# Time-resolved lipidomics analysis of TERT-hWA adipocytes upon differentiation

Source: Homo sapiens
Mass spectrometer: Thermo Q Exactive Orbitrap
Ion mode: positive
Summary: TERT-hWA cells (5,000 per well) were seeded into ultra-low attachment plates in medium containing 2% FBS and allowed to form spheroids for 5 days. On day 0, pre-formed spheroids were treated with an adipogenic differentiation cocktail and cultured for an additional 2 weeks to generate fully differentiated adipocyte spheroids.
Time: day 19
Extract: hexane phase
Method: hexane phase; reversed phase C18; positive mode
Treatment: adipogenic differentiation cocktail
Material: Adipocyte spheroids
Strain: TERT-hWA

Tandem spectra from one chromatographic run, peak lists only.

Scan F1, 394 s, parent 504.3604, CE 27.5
57.071 7
97.006 2
232.908 4
251.048 4
252.050 3
291.115 4
300.896 2
307.110 17
308.113 20
335.141 10
336.145 17
347.178 23
363.173 16
364.176 34
367.168 2
368.171 3
391.204 39
392.207 100
403.241 8
407.235 6
423.230 5
424.234 9
447.267 5
448.270 29
451.262 3
452.265 8
463.298 3

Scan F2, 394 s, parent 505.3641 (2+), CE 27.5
80.949 9
89.060 5
90.977 6
96.922 7
97.009 8
107.967 6
158.964 8
164.921 7
216.923 22
226.952 12
232.908 15
243.942 5
300.896 10
308.113 9
309.116 12
337.103 22
337.147 8
347.177 15
348.181 35
364.177 17
365.179 16
391.204 11
392.207 56
393.166 86
393.210 100
404.243 23
408.240 6
448.270 18
449.227 10
449.274 60
452.265 5
453.221 9
453.268 8
460.306 9
464.302 8
509.332 6

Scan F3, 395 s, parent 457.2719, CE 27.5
68.080 15
80.949 43
97.007 51
113.155 14
192.929 16
231.067 16
270.930 17
290.680 16
390.742 15
457.279 100

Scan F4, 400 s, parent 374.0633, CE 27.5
90.977 61
97.006 42
97.008 67
98.985 100
114.853 29
117.987 30
174.993 60
209.835 33
255.234 38

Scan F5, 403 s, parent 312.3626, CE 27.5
73.029 1
80.948 1
90.977 4
91.055 2
97.008 3
98.985 3
107.967 3
158.964 2
172.206 2
312.363 100

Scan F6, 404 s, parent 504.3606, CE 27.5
53.055 4
80.949 5
93.930 4
96.922 5
97.006 10
97.009 9
107.967 5
164.921 11
190.789 4
232.908 30
291.115 21
300.896 18
307.110 7
308.114 8
336.145 7
347.178 100
363.172 9
364.176 15
391.204 21
392.207 41
403.241 32
407.235 29
448.270 10
459.302 7
463.299 10

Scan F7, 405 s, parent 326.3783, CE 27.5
56.901 1
57.071 1
59.050 4
68.945 1
73.936 1
80.949 2
85.102 1
88.076 2
97.009 3
98.985 38
113.842 1
115.852 1
116.995 1
117.091 1
159.042 10
172.206 1
174.993 8
183.102 1
186.186 4
186.223 1
235.050 1
239.978 1
326.379 100

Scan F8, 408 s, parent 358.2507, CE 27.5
56.066 11
66.935 10
91.055 100
97.006 17
97.009 21
138.868 13
149.024 70
164.921 76
215.084 75
222.879 27
275.141 34
309.026 13
355.845 12

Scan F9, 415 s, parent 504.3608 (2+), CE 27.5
75.972 4
81.884 4
96.922 9
97.005 4
97.008 12
106.951 5
111.698 4
135.553 5
137.424 4
159.454 4
164.921 11
179.429 5
180.127 5
198.632 5
204.433 4
212.974 4
226.005 4
232.898 6
232.908 40
236.011 5
300.896 30
320.915 4
347.177 100
391.204 6
392.207 18
403.240 58
407.236 23
448.270 10
459.304 19
463.298 28
760.031 5
762.800 5
957.329 5

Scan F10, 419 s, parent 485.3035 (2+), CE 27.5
69.983 40
71.862 40
80.949 85
81.603 43
97.006 100
97.009 87
102.092 52
139.585 42
164.921 90
167.432 49
170.398 40
184.843 48
194.007 41
210.472 45
216.923 55
222.880 75
223.619 37
232.908 66
280.836 43
290.866 66
348.952 54
385.665 42
462.160 45
485.301 48
513.497 44
633.745 43
651.752 43
766.259 43
910.400 48
951.760 50

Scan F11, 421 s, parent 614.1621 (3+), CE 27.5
133.086 36
177.112 23
205.859 4
216.923 6
220.971 4
223.064 48
223.568 3
224.064 12
225.043 12
225.061 16
226.952 7
227.039 4
239.148 5
282.053 4
285.010 5
297.083 14
298.084 5
299.063 100
299.080 16
300.063 31
301.059 61
306.457 4
341.109 15
342.110 7
343.106 8
355.071 42
356.071 18
357.068 73
375.079 6
381.212 4
415.130 9
415.254 19
417.127 16
430.111 4
597.227 5
1227.611 5

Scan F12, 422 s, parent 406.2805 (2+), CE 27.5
66.408 100
66.410 64
66.412 22
66.414 26
66.415 44
66.417 48
66.418 36
71.086 20
72.016 19
80.948 26
96.988 20
97.008 48
98.530 17
106.422 19
116.593 17
128.689 16
128.929 17
146.037 21
154.481 21
158.609 19
164.921 43
168.059 17
185.081 68
220.935 21
222.880 58
243.366 19
318.751 23
360.324 67
529.779 20
616.218 18
